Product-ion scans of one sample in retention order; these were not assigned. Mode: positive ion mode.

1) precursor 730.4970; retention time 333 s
++++, >50%: 589.4949
+++, 15-50%: 184.0721,590.5028
++, 4-15%: 251.2035,306.1715,308.3018,325.2482,339.2854,573.4813,585.4744,591.5172,727.4944,728.4919

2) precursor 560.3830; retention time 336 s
++++, >50%: 558.3755,560.3901
+++, 15-50%: 446.2462,500.3687
++, 4-15%: 197.0783,236.1265,305.1684,388.2474,448.2635,498.3520,501.3784
+, <4%: 208.1304,254.1385,334.1277,389.2514,447.2496,503.3305

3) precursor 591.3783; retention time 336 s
++++, >50%: 591.3848
+++, 15-50%: 479.2595
++, 4-15%: 286.1762,461.2532

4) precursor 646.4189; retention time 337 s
++++, >50%: 646.4260
+++, 15-50%: 586.4011
++, 4-15%: 216.1401,234.1478,262.1451,280.1573,414.2619,474.2780,527.3881,534.3002,587.4016,644.4138
+, <4%: 244.1335,302.1351,362.1554,475.2830,526.3861,584.3920

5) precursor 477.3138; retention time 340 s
++++, >50%: 477.3181
+++, 15-50%: 365.1920,474.3498
++, 4-15%: 153.0547,171.0659,305.1736,366.1961,417.2976,475.3532
+, <4%: 253.0703,306.1696,362.2253,363.2267,418.2894,419.2834

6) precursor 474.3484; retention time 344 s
++++, >50%: 362.2282,472.3394
+++, 15-50%: 360.2102,361.1923,363.2243,365.2015,417.2559

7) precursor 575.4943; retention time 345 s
++++, >50%: 572.3935
+++, 15-50%: 573.3978
++, 4-15%: 248.1298,266.1432,288.1219,400.2443,460.2699,461.2708,512.3716,513.3771
+, <4%: 202.1265

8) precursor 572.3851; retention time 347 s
++++, >50%: 572.3933
++, 4-15%: 248.1302,266.1412,400.2450,460.2674,512.3699
+, <4%: 174.1273,175.1140,202.1219,220.1349,230.1189,249.1320,267.1458,288.1243,317.1760,318.1816,348.1393,349.1444,401.2473,461.2725,513.3748,514.3774,569.4282

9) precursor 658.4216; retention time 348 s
++++, >50%: 658.4286
++, 4-15%: 246.1525,256.1385,274.1451,292.1535,310.1705,374.1551,426.2602,486.2852,546.3015,598.4071,599.4176
+, <4%: 228.1398,247.1407,314.1418,487.2918,538.3886,655.4700,656.4727

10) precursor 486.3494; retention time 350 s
++++, >50%: 486.3551
+++, 15-50%: 374.2303
++, 4-15%: 375.2301
+, <4%: 262.1098

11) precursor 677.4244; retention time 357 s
++++, >50%: 535.4672,677.4200
+++, 15-50%: 536.4701,674.4565
++, 4-15%: 237.0807,239.0919,261.0794,279.0915,505.2761,537.4693,567.3159,617.4011,618.4083,675.4573

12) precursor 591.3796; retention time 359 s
++++, >50%: 591.3850
++, 4-15%: 479.2598
+, <4%: 211.0599,213.0774,419.2375,480.2656,481.2711,531.3687,533.3813,535.3199,588.3906

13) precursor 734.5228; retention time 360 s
++++, >50%: 575.5007,576.5049
++, 4-15%: 184.0714,263.2389,282.2799,313.2730,549.4860,563.4982,577.5106,589.5113,590.5169,591.5225,592.5225,597.4860,695.4669

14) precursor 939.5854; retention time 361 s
++++, >50%: 939.5940
+, <4%: 219.1754,415.1721,416.1809,471.2369,472.2386,527.3017,528.2977,529.3073,581.2359,638.2984,639.4177,640.4219,661.4075,662.4154,676.3463,694.3699

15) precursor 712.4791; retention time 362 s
++++, >50%: 575.5020
+++, 15-50%: 576.5054
++, 4-15%: 280.2625,549.4839,571.4669,572.4732,577.5131,669.4448,670.4454,712.4880
+, <4%: 164.0101

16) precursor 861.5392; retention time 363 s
++++, >50%: 861.5493
+++, 15-50%: 378.1909,740.5110,800.5284,858.5366,859.5446
++, 4-15%: 270.1915,288.1880,303.1251,314.1739,315.1879,332.1883,342.1715,358.1638,360.1784,361.1845,628.3829,688.4030,798.5354,801.5294,802.5242

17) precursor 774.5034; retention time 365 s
++++, >50%: 774.5118
+++, 15-50%: 714.4906,772.4958
++, 4-15%: 277.1092,288.1591,306.1750,316.1525,334.1631,542.3405,602.3649,654.4696,715.4984
+, <4%: 260.1666,270.1505,295.1157,307.1720,332.1564,352.1760,430.2209,459.2661,486.2771,490.2388,601.5190,603.3671,655.4807,662.3881,712.4752,770.5398

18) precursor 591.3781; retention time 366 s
++++, >50%: 591.3865
+++, 15-50%: 479.2563
++, 4-15%: 307.1154,335.2215,419.2403,531.3625,532.3649,588.4194,589.4396
+, <4%: 391.2686,474.2994,481.2667,533.3634

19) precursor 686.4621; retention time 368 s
++++, >50%: 549.4860
+++, 15-50%: 550.4890
++, 4-15%: 251.0922,269.1036,308.1520,404.2008,516.3282,628.4541,686.4594
+, <4%: 244.1331,290.1443,325.1618,576.3461,629.4526

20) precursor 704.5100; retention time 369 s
++++, >50%: 563.5029
+++, 15-50%: 561.4866,564.5040
++, 4-15%: 294.2850,562.4912,565.5131,701.5128,702.4969
+, <4%: 313.2743

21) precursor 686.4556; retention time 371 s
++++, >50%: 549.4871
+++, 15-50%: 550.4890
++, 4-15%: 251.0945,308.1538,516.3297,519.3675,576.3436,628.4556,683.5006,686.4583
+, <4%: 280.2642,311.2605

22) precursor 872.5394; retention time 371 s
++++, >50%: 872.5482
+++, 15-50%: 288.1952
++, 4-15%: 286.1838,308.1647,326.1770,344.1861,354.1738,372.1810,373.1818,752.5074,753.5242,812.5290,813.5421,814.5555
+, <4%: 280.1697,289.2019,298.1786,317.1732,327.1786,336.1584,345.1822,390.1939,640.3825,641.3973,700.4052,701.4164,760.4258,791.5856

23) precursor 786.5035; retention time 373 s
++++, >50%: 786.5150
++, 4-15%: 254.1561,282.1487,300.1605,318.1702,346.1649,554.3436,614.3649,666.4673,726.4910,727.5012
+, <4%: 272.1677,273.1531,283.1493,301.1660,319.1673,328.1550,329.1568,347.1694,364.1771,365.1749,442.2155,502.2368,555.3449,615.3680,667.4702,674.3891,728.5056

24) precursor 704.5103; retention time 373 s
++++, >50%: 563.4995,701.4775
+++, 15-50%: 561.4856,564.5031,700.4733,702.4752
++, 4-15%: 246.1473,265.1064,302.1444,313.2693,320.1468,321.1480,416.2018,528.3220,529.3289,530.3372,562.4869,565.5080,640.4537,641.4529,642.4559
+, <4%: 239.2308,589.3452,645.4240

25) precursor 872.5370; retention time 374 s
++++, >50%: 872.5428
+++, 15-50%: 813.5417
++, 4-15%: 288.1923,308.1645,321.1783,326.1754,344.1869,372.1765,390.1850,391.1938,640.3751,700.3970,752.5015,753.5283,812.5258,814.5599

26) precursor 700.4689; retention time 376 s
++++, >50%: 700.4753
++, 4-15%: 256.1366,274.1459,320.1503,416.2020,528.3268,529.3305,588.3475,640.4509,641.4559
+, <4%: 201.1255,228.1388,246.1488,275.1476,284.1282,292.1540,302.1373,303.1417,321.1534,417.2092,445.2531,472.2603,476.2261,561.4831,562.4868,563.4966,589.3541,642.4612

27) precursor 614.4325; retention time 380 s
++++, >50%: 614.4395
++, 4-15%: 390.1876,502.3112,503.3175
+, <4%: 372.1819,373.1773,391.1902,428.2404,446.2504,504.3135,558.3728

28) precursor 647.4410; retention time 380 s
++++, >50%: 647.4464
++, 4-15%: 423.1942,535.3214,536.3254
+, <4%: 405.1874,424.2003,517.3145

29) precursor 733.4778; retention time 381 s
++++, >50%: 733.4846
+++, 15-50%: 673.4684
++, 4-15%: 413.2051,449.2114,561.3414,562.3379,563.5009,575.4984,589.5068,590.5128,591.5036,592.4995,597.4865,621.3672,674.4714,695.4644,730.5253,731.5276

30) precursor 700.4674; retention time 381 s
++++, >50%: 700.4753
+++, 15-50%: 431.2439,459.3206,488.3004,528.3306,561.4796,563.4992,589.3849
++, 4-15%: 320.1487,376.1844,489.3001,564.4974

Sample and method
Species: Pseudomonas
Mass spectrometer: micrOTOF-Q II
Preparation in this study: Isolates cultured and extracted; LC-MS/MS on a Bruker micrOTOF-Q II.
Run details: method: micrOTOF-Q II LC-MS/MS
Title: 262 Pseudomonas Collection
Tags: Pseudomonas, Natural Prodcuts, Specialized Metabolites
